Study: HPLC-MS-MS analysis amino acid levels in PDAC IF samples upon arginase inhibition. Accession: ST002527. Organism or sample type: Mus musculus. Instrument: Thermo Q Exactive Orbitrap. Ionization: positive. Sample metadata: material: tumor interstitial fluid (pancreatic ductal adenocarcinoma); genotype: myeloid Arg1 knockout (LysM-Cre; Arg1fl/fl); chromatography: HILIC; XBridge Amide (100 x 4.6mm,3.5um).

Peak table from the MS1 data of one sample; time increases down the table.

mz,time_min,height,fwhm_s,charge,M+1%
111.0916,0.10,4.0e5,20,1,7
117.1134,0.10,2.4e5,187,-,-
238.0270,0.10,8.7e4,6,-,-
141.1385,0.17,6.1e4,15,-,-
74.0987,0.17,3.9e4,12,-,-
74.0943,0.20,3.5e4,9,-,-
167.1542,0.26,3.6e4,22,-,-
139.1228,0.59,5.9e4,91,-,-
240.0653,0.64,5.0e4,201,-,-
222.0548,1.00,6.7e5,201,-,-
116.0706,1.13,7.4e5,25,-,-
336.6901,1.13,3.1e4,176,-,-
81.9878,1.28,1.6e5,194,-,-
223.0580,1.46,5.9e4,199,-,-
262.7579,1.46,5.7e4,179,-,-
244.7867,1.51,6.6e4,184,-,-
394.6486,1.51,2.9e4,177,-,-
116.0706,1.54,7.3e5,37,-,-
322.7135,1.54,3.0e4,179,-,-
80.9931,1.61,3.7e4,194,-,-
83.0577,1.74,8.3e4,23,-,-
146.0187,1.90,2.0e5,193,-,-
116.0706,1.95,7.2e5,8,-,-
320.7161,2.05,5.0e4,182,-,-
378.6745,2.10,3.2e4,177,-,-
83.0578,2.23,7.8e4,29,-,-
81.0472,2.36,3.8e4,63,-,-
318.7189,2.39,3.4e4,167,-,-
137.9482,2.41,3.2e4,173,-,-
206.0773,2.46,6.3e4,201,-,-
83.0579,2.59,7.4e4,36,-,-
121.9743,2.62,6.0e4,11,-,-
60.0640,2.62,4.1e4,191,-,-
491.2914,3.21,4.3e4,12,-,-
81.0473,3.21,3.5e4,21,-,-
234.1850,3.24,1.2e5,17,1,18
492.3234,3.29,1.1e5,9,1,32
440.2671,3.29,9.9e4,12,1,20
461.1962,3.29,3.5e4,8,-,-
433.7804,3.31,3.0e4,8,2,58
483.6459,3.34,5.4e4,9,3,80
443.3041,3.39,4.6e4,7,-,-
389.2534,3.39,3.3e4,7,3,75
462.1458,3.41,3.4e5,14,1,42
361.2732,3.41,4.9e4,10,-,-
371.3152,3.41,4.1e4,13,-,-
445.1192,3.41,3.8e4,11,-,-
429.3720,3.44,2.9e5,12,-,-
346.3310,3.44,2.4e5,31,-,-
463.3311,3.44,2.1e5,9,1,30
444.2977,3.44,1.1e5,11,1,24
419.3149,3.44,1.0e5,32,-,-
371.1008,3.44,8.9e4,13,-,-
337.2733,3.44,8.0e4,18,-,-
488.4323,3.44,5.1e4,6,-,-
433.3304,3.44,3.0e4,15,-,-
366.3724,3.46,8.1e5,7,1,28
416.2669,3.46,3.4e5,11,-,-
421.2842,3.46,2.6e5,8,1,44
263.1276,3.46,1.6e5,21,-,-
480.1562,3.46,1.5e5,10,1,34
488.3243,3.46,1.4e5,8,-,-
321.3148,3.46,1.3e5,7,-,-
488.3936,3.46,1.2e5,8,-,-
428.1980,3.46,9.0e4,8,-,-
474.3783,3.46,7.5e4,6,-,-
83.0628,3.46,7.3e4,24,-,-
372.2409,3.46,6.8e4,14,-,-
420.4043,3.46,6.7e4,7,-,-
486.4510,3.46,6.5e4,7,-,-
445.6349,3.46,6.5e4,8,3,66
464.3125,3.46,6.5e4,7,-,-
490.3439,3.46,6.3e4,10,-,-
379.2370,3.46,6.3e4,7,-,-
411.1699,3.46,6.0e4,7,-,-
463.1293,3.46,5.9e4,9,-,-
436.2809,3.46,5.6e4,6,-,-
440.4092,3.46,4.6e4,6,-,-
355.3676,3.48,8.3e5,8,1,21
191.1428,3.48,7.1e5,8,1,12
386.3258,3.48,7.1e5,8,1,24
209.1771,3.48,7.0e5,8,-,-
163.1479,3.48,6.3e5,8,1,13
208.1693,3.48,6.1e5,8,1,9
272.2217,3.48,4.8e5,8,1,18
181.1585,3.48,4.5e5,8,-,-
245.1746,3.48,4.2e5,8,1,12
211.1689,3.48,4.0e5,8,-,-
227.1639,3.48,3.5e5,10,-,-
460.2930,3.48,3.3e5,10,1,18
193.1585,3.48,3.2e5,7,-,-
172.1152,3.48,2.2e5,19,-,-
369.3511,3.48,2.0e5,11,1,28
199.1929,3.48,1.9e5,8,-,-
229.1797,3.48,1.8e5,10,-,-
95.0854,3.48,1.7e5,8,-,-
149.1323,3.48,1.6e5,8,-,-
81.0698,3.48,1.6e5,8,-,-
237.1847,3.48,1.5e5,7,-,-
131.0854,3.48,1.4e5,8,-,-
128.1069,3.48,1.2e5,8,-,-
147.1167,3.48,1.0e5,8,-,-
464.4300,3.48,9.2e4,11,-,-
123.1167,3.48,8.9e4,7,-,-
227.2114,3.48,8.5e4,8,-,-
192.1506,3.48,7.8e4,8,-,-
403.3520,3.48,7.3e4,8,-,-
142.1225,3.48,7.0e4,11,-,-
156.1381,3.48,6.7e4,7,-,-
369.1240,3.48,6.6e4,14,-,-
111.0803,3.48,6.1e4,7,-,-
285.2167,3.48,6.0e4,6,-,-
240.1953,3.48,5.6e4,8,-,-
457.2835,3.48,5.6e4,6,-,-
492.3884,3.48,5.5e4,7,-,-
460.3620,3.48,5.4e4,7,-,-
266.2115,3.48,4.9e4,6,-,-
431.3350,3.48,4.6e4,6,-,-
429.2875,3.48,4.5e4,9,-,-
165.1637,3.48,4.3e4,7,-,-
414.3571,3.48,4.0e4,7,-,-
408.3075,3.51,6.1e5,7,1,16
400.2535,3.51,3.2e5,7,-,-
457.3031,3.51,2.7e5,14,1,23
334.3101,3.51,2.1e5,11,-,-
175.1479,3.51,1.8e5,7,-,-
396.3943,3.51,1.7e5,10,-,-
360.1801,3.51,1.6e5,10,-,-
170.1538,3.51,1.3e5,8,-,-
411.3459,3.51,1.3e5,11,-,-
413.2291,3.51,1.3e5,10,-,-
262.2011,3.51,1.1e5,26,-,-
109.1011,3.51,1.1e5,7,-,-
343.1536,3.51,1.1e5,15,-,-
238.2163,3.51,1.1e5,11,-,-
121.1010,3.51,1.1e5,13,-,-
376.2966,3.51,1.0e5,7,-,-
212.2007,3.51,9.7e4,8,-,-
330.2093,3.51,8.9e4,7,-,-
364.3414,3.51,8.8e4,13,-,-
135.1167,3.51,8.4e4,7,-,-
382.3677,3.51,8.3e4,6,-,-
383.3299,3.51,8.0e4,11,-,-
340.3208,3.51,7.8e4,7,-,-
344.2250,3.51,7.4e4,10,-,-
441.7866,3.51,7.1e4,14,-,-
452.3942,3.51,6.8e4,8,-,-
471.3658,3.51,6.6e4,6,-,-
480.4013,3.51,5.7e4,8,-,-
125.0960,3.51,5.6e4,6,-,-
422.3835,3.51,5.3e4,7,-,-
258.2061,3.51,4.9e4,11,-,-
216.1955,3.51,4.9e4,10,-,-
364.3564,3.51,4.3e4,6,-,-
93.0698,3.51,4.1e4,11,-,-
184.1694,3.51,3.9e4,7,-,-
446.3831,3.53,5.7e5,15,1,29
410.3732,3.53,5.2e5,10,1,24
427.2348,3.53,4.9e5,11,1,23
381.2973,3.53,1.7e5,10,-,-
397.2708,3.53,1.7e5,14,-,-
457.2456,3.53,1.6e5,14,-,-
494.2058,3.53,1.6e5,15,-,-
421.2324,3.53,1.4e5,11,-,-
399.1923,3.53,1.4e5,11,-,-
467.3124,3.53,1.2e5,12,-,-
434.3365,3.53,1.1e5,10,-,-
381.3144,3.53,9.9e4,12,-,-
450.3070,3.53,9.4e4,14,-,-
373.1200,3.53,8.9e4,8,-,-
437.1490,3.53,6.4e4,6,-,-
403.1100,3.53,4.6e4,14,-,-
422.3108,3.55,4.2e5,11,-,-
412.3893,3.55,4.2e5,12,1,25
392.2922,3.55,3.2e5,11,-,-
390.2778,3.55,3.0e5,8,1,40
383.3151,3.55,2.4e5,11,-,-
443.2401,3.55,2.1e5,10,1,26
409.2800,3.55,1.4e5,12,-,-
372.2894,3.55,1.2e5,7,-,-
429.3563,3.55,1.0e5,8,-,-
369.3189,3.55,9.0e4,10,-,-
149.0596,3.55,8.2e4,10,-,-
427.2667,3.55,7.2e4,6,-,-
399.3204,3.55,6.5e4,8,-,-
172.1329,3.55,4.2e4,11,-,-
60.0639,3.55,4.2e4,11,-,-
369.1822,3.58,3.7e5,12,1,19
439.2810,3.58,3.2e5,11,-,-
326.3051,3.58,3.0e5,11,1,23
401.3253,3.58,2.9e5,8,-,-
407.1375,3.58,2.3e5,11,-,-
348.2895,3.58,1.9e5,12,-,-
423.3078,3.58,1.9e5,17,-,-
394.3523,3.58,1.6e5,19,-,-
413.1950,3.58,1.5e5,23,-,-
391.1637,3.58,1.4e5,12,-,-
98.3201,3.58,1.4e5,14,-,-
263.2367,3.58,1.3e5,8,-,-
328.3208,3.58,1.1e5,14,-,-
